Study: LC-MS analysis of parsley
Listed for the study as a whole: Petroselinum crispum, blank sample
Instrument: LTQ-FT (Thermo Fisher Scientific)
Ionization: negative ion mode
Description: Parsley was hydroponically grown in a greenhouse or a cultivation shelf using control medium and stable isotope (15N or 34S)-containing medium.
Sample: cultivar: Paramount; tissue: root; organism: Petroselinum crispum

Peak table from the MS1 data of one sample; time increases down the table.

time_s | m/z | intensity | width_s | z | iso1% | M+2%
897 | 628.9928 | 6.9e4 | 47 | - | - | -
897 | 288.9870 | 3.3e4 | 33 | - | - | -
897 | 971.1085 | 1.4e4 | 50 | - | - | -
899 | 614.1788 | 1.6e4 | 22 | - | - | -
899 | 510.9260 | 1.3e4 | 22 | - | - | -
901 | 778.0728 | 3.1e4 | 50 | 1 | 50 | -
901 | 253.0928 | 2.8e4 | 17 | - | - | -
901 | 192.0226 | 2.7e4 | 29 | - | - | -
901 | 423.0005 | 1.2e4 | 54 | - | - | -
903 | 627.9847 | 6.8e4 | 40 | - | - | -
903 | 613.0291 | 6.2e4 | 47 | 1 | 20 | 10
903 | 407.0045 | 3.6e4 | 45 | - | - | -
903 | 422.0056 | 2.4e4 | 33 | 1 | 18 | -
903 | 877.2088 | 1.7e4 | 48 | - | - | -
903 | 629.9963 | 1.6e4 | 45 | - | - | -
903 | 696.1908 | 1.3e4 | 59 | - | - | -
905 | 599.0315 | 2.3e4 | 36 | - | - | -
907 | 435.9579 | 4.5e4 | 34 | - | - | -
910 | 764.1213 | 2.2e4 | 57 | - | - | -
910 | 405.0284 | 2.0e4 | 50 | - | - | -
912 | 227.0772 | 1.4e4 | 40 | - | - | -
912 | 614.1890 | 1.2e4 | 14 | - | - | -
917 | 695.1878 | 4.7e4 | 57 | - | - | -
917 | 650.9849 | 3.3e4 | 55 | 1 | 20 | 17
917 | 535.1398 | 1.5e4 | 57 | 1 | 27 | -
924 | 253.0929 | 5.6e4 | 33 | 1 | 9 | 3
928 | 227.0770 | 1.5e4 | 56 | - | - | -
936 | 191.0199 | 3.7e4 | 10 | - | - | -
938 | 253.0929 | 4.2e4 | 19 | - | - | -
940 | 362.9969 | 2.0e4 | 77 | 1 | 15 | -
940 | 341.1087 | 1.9e4 | 115 | 1 | 17 | -
945 | 227.0773 | 1.6e4 | 73 | - | - | -
953 | 388.1176 | 1.7e4 | 59 | 1 | 22 | -
968 | 476.1334 | 5.3e4 | 75 | - | - | -
980 | 637.1830 | 1.6e4 | 60 | 1 | 25 | -
980 | 304.9915 | 1.6e4 | 65 | - | - | -
1028 | 227.0773 | 1.3e4 | 30 | - | - | -
1034 | 259.0719 | 3.5e4 | 15 | - | - | -
1038 | 227.0771 | 1.1e4 | 22 | - | - | -
1053 | 813.2639 | 1.3e4 | 62 | 1 | 33 | -
1056 | 259.0719 | 6.1e4 | 32 | - | - | -
1056 | 472.1515 | 3.2e4 | 62 | 1 | 5 | -
1071 | 517.1407 | 1.5e4 | 83 | - | - | -
1078 | 191.0193 | 1.4e4 | 47 | - | - | -
1093 | 471.1355 | 2.0e4 | 40 | - | - | -
1109 | 469.1690 | 2.6e4 | 123 | - | - | -
1109 | 227.0771 | 1.2e4 | 89 | - | - | -
1160 | 227.0773 | 1.3e4 | 40 | - | - | -
1170 | 473.1509 | 1.5e4 | 89 | - | - | -
1177 | 549.1672 | 3.8e4 | 22 | 1 | 20 | 4
1182 | 386.1383 | 3.1e4 | 81 | - | - | -
1190 | 339.1295 | 3.8e4 | 87 | - | - | -
1193 | 227.0772 | 1.1e4 | 37 | 1 | 10 | -
1201 | 547.1880 | 1.2e4 | 25 | 1 | 19 | -
1203 | 519.1566 | 1.5e4 | 9 | - | - | -
1205 | 337.0775 | 6.1e4 | 9 | - | - | -
1208 | 797.2202 | 4.6e4 | 7 | - | - | -
1208 | 529.1045 | 4.3e4 | 9 | - | - | -
1208 | 860.1099 | 3.1e4 | 7 | - | - | -
1208 | 456.0970 | 2.2e4 | 7 | - | - | -
1208 | 543.0678 | 1.9e4 | 7 | - | - | -
1208 | 700.0304 | 1.8e4 | 7 | 1 | 27 | -
1208 | 695.1881 | 1.8e4 | 7 | 1 | 20 | -
1208 | 665.1772 | 1.4e4 | 9 | - | - | -
1210 | 395.0464 | 4.8e4 | 9 | 1 | 11 | -
1210 | 843.1055 | 4.0e4 | 9 | - | - | -
1210 | 321.0721 | 3.9e4 | 9 | - | - | -
1210 | 519.2152 | 3.4e4 | 9 | 1 | 29 | -
1210 | 562.9567 | 3.3e4 | 9 | - | - | -
1210 | 517.7192 | 3.3e4 | 9 | - | - | -
1210 | 964.8384 | 3.2e4 | 9 | - | - | -
1210 | 614.7462 | 3.2e4 | 9 | - | - | -
1210 | 612.6502 | 3.0e4 | 9 | - | - | -
1210 | 516.9744 | 3.0e4 | 9 | - | - | -
1210 | 750.2120 | 3.0e4 | 9 | - | - | -
1210 | 1120.6229 | 2.9e4 | 9 | - | - | -
1210 | 562.0762 | 2.8e4 | 9 | - | - | -
1210 | 962.2549 | 2.7e4 | 9 | - | - | -
1210 | 1124.1280 | 2.6e4 | 9 | - | - | -
1210 | 967.4358 | 2.5e4 | 9 | - | - | -
1210 | 192.0224 | 2.5e4 | 7 | - | - | -
1210 | 747.0924 | 2.4e4 | 11 | - | - | -
1210 | 677.0301 | 2.4e4 | 9 | - | - | -
1210 | 561.1984 | 2.3e4 | 9 | - | - | -
1210 | 614.1869 | 2.2e4 | 16 | - | - | -
1210 | 560.3235 | 2.2e4 | 9 | - | - | -
1210 | 748.6489 | 2.1e4 | 9 | - | - | -
1210 | 563.8400 | 2.1e4 | 9 | - | - | -
1210 | 959.6853 | 2.1e4 | 9 | - | - | -
1210 | 1122.3735 | 2.0e4 | 9 | - | - | -
1210 | 610.5682 | 2.0e4 | 9 | - | - | -
1210 | 481.1360 | 2.0e4 | 9 | - | - | -
1210 | 1127.6563 | 1.9e4 | 9 | - | - | -
1210 | 675.7569 | 1.8e4 | 9 | - | - | -
1210 | 1125.8889 | 1.8e4 | 9 | - | - | -
1210 | 518.4662 | 1.7e4 | 9 | - | - | -
1210 | 483.7266 | 1.7e4 | 9 | - | - | -
1210 | 518.8404 | 1.6e4 | 9 | - | - | -
1210 | 613.6965 | 1.6e4 | 9 | - | - | -
1210 | 673.2249 | 1.6e4 | 11 | - | - | -
1210 | 839.1682 | 1.5e4 | 9 | - | - | -
1210 | 846.0828 | 1.5e4 | 9 | - | - | -
1210 | 847.0801 | 1.5e4 | 9 | - | - | -
1210 | 482.1042 | 1.4e4 | 9 | - | - | -
1210 | 480.4926 | 1.4e4 | 9 | - | - | -
1210 | 479.8511 | 1.3e4 | 11 | - | - | -
1210 | 562.5162 | 1.2e4 | 9 | - | - | -
1210 | 368.5152 | 1.2e4 | 9 | - | - | -
1210 | 845.0877 | 1.2e4 | 11 | - | - | -
1210 | 615.7999 | 1.2e4 | 9 | - | - | -
1210 | 671.9658 | 1.2e4 | 9 | - | - | -
1210 | 520.7198 | 1.2e4 | 9 | - | - | -
1210 | 483.0762 | 1.1e4 | 11 | - | - | -
1215 | 435.9579 | 5.5e4 | 21 | 1 | 17 | -
1215 | 613.0288 | 2.1e4 | 16 | - | - | -
1215 | 407.0045 | 1.6e4 | 18 | - | - | -
1217 | 421.0023 | 5.2e4 | 19 | 1 | 14 | 7
1217 | 405.0285 | 1.2e4 | 17 | - | - | -
1219 | 533.1356 | 5.2e4 | 26 | 1 | 19 | 4
1234 | 584.0681 | 1.6e4 | 34 | 1 | 22 | -
1240 | 619.1365 | 1.3e4 | 13 | 1 | 29 | -
1243 | 427.1093 | 3.2e4 | 14 | 1 | 15 | -
1243 | 487.1929 | 1.4e4 | 22 | 1 | 16 | -
1243 | 471.1355 | 1.4e4 | 14 | 1 | 20 | -
1245 | 387.1143 | 5.9e4 | 40 | 1 | 14 | 3
1247 | 616.1298 | 3.1e4 | 14 | - | - | -
1247 | 469.0966 | 1.6e4 | 33 | 1 | 18 | 10
1247 | 725.2721 | 1.5e4 | 23 | 1 | 30 | -
1249 | 429.1250 | 2.3e4 | 104 | - | - | -
1252 | 545.2219 | 3.5e4 | 17 | 1 | 26 | -
1252 | 501.1958 | 2.3e4 | 17 | 1 | 18 | -
1252 | 375.1063 | 1.8e4 | 104 | 1 | 15 | -
1252 | 253.0929 | 1.4e4 | 37 | - | - | -
1254 | 403.1225 | 1.4e4 | 37 | 1 | 16 | -
1258 | 725.2356 | 5.6e4 | 16 | 1 | 28 | 8
1258 | 517.1412 | 1.3e4 | 14 | 1 | 17 | -
1262 | 259.0720 | 2.9e4 | 6 | - | - | -
1262 | 471.1773 | 2.0e4 | 28 | - | - | -
1264 | 515.1749 | 2.0e4 | 34 | 1 | 28 | -
1264 | 583.1154 | 1.8e4 | 21 | 1 | 30 | -
1264 | 553.1310 | 1.5e4 | 35 | - | - | -
1264 | 437.1066 | 1.3e4 | 92 | - | - | -
1266 | 437.0970 | 1.6e4 | 90 | - | - | -
1268 | 468.1725 | 5.4e4 | 24 | 1 | 20 | 8
1268 | 637.1654 | 2.5e4 | 22 | 1 | 35 | -
1272 | 809.3065 | 2.1e4 | 28 | - | - | -
1275 | 545.1316 | 1.4e4 | 18 | 1 | 22 | -
1279 | 198.9880 | 2.8e4 | 29 | 1 | 9 | -
1282 | 541.1047 | 2.8e4 | 36 | 1 | 26 | -
1282 | 592.0370 | 1.9e4 | 38 | 1 | 23 | -
1282 | 577.0817 | 1.4e4 | 29 | - | - | -
1291 | 227.0772 | 1.1e4 | 16 | - | - | -
1295 | 402.1253 | 1.7e4 | 62 | - | - | -
1297 | 473.1511 | 2.6e4 | 61 | - | - | -
1307 | 469.0965 | 1.5e4 | 57 | - | - | -
1319 | 527.1748 | 3.4e4 | 51 | 1 | 24 | 4
1321 | 253.0929 | 1.5e4 | 56 | 1 | 14 | -
1385 | 415.1455 | 3.2e4 | 16 | 1 | 16 | -
1393 | 253.0929 | 1.2e4 | 76 | 1 | 13 | -
1403 | 402.1251 | 1.1e4 | 34 | 1 | 22 | 9
1418 | 429.1248 | 1.9e4 | 23 | 1 | 15 | -
1421 | 369.1401 | 2.8e4 | 13 | 1 | 14 | -
1429 | 459.1353 | 2.4e4 | 26 | 1 | 15 | 14
1437 | 527.1747 | 1.2e4 | 19 | 1 | 21 | -
1455 | 415.1454 | 1.5e4 | 13 | 1 | 15 | -
1463 | 685.1823 | 3.6e4 | 25 | 1 | 23 | 5
1463 | 455.1403 | 1.9e4 | 23 | - | - | -
1466 | 484.0825 | 1.7e4 | 10 | - | - | -
1471 | 253.0928 | 1.2e4 | 32 | 1 | 14 | -
1478 | 540.1006 | 4.3e4 | 29 | - | - | -
1480 | 482.0823 | 3.1e4 | 22 | - | - | -
1485 | 647.2039 | 1.7e4 | 13 | - | - | -
1487 | 473.1874 | 1.4e4 | 10 | - | - | -
1487 | 545.1724 | 1.1e4 | 17 | - | - | -
1489 | 501.1826 | 2.1e4 | 17 | - | - | -
1491 | 669.2250 | 2.6e4 | 14 | 1 | 28 | -
1491 | 727.2299 | 2.1e4 | 14 | 1 | 40 | -
1491 | 437.0970 | 1.8e4 | 21 | - | - | -
1491 | 485.0602 | 1.5e4 | 21 | - | - | -
1492 | 921.3103 | 3.8e4 | 12 | 2 | 77 | -
1492 | 519.2142 | 3.4e4 | 17 | 1 | 28 | -
1492 | 612.6516 | 2.9e4 | 17 | - | - | -
1492 | 1124.1286 | 2.8e4 | 17 | - | - | -
1492 | 1091.3806 | 2.7e4 | 10 | 2 | 114 | -
1492 | 1120.6327 | 2.6e4 | 17 | - | - | -
1492 | 679.2665 | 2.4e4 | 13 | - | - | -
1492 | 614.1803 | 2.4e4 | 21 | - | - | -
1492 | 1127.6463 | 2.2e4 | 17 | - | - | -
1492 | 950.3201 | 2.2e4 | 13 | 2 | 94 | -
1492 | 481.1378 | 2.1e4 | 17 | - | - | -
1492 | 207.0876 | 2.1e4 | 14 | - | - | -
1492 | 690.9529 | 1.9e4 | 19 | - | - | -
1492 | 610.5755 | 1.8e4 | 17 | - | - | -
1492 | 1122.3784 | 1.8e4 | 17 | - | - | -
1492 | 847.0692 | 1.8e4 | 17 | - | - | -
1492 | 552.7642 | 1.8e4 | 12 | - | - | -
1492 | 518.8404 | 1.7e4 | 17 | - | - | -
1492 | 443.1407 | 1.7e4 | 15 | - | - | -
1492 | 1125.8857 | 1.6e4 | 17 | - | - | -
1492 | 839.1785 | 1.5e4 | 17 | - | - | -
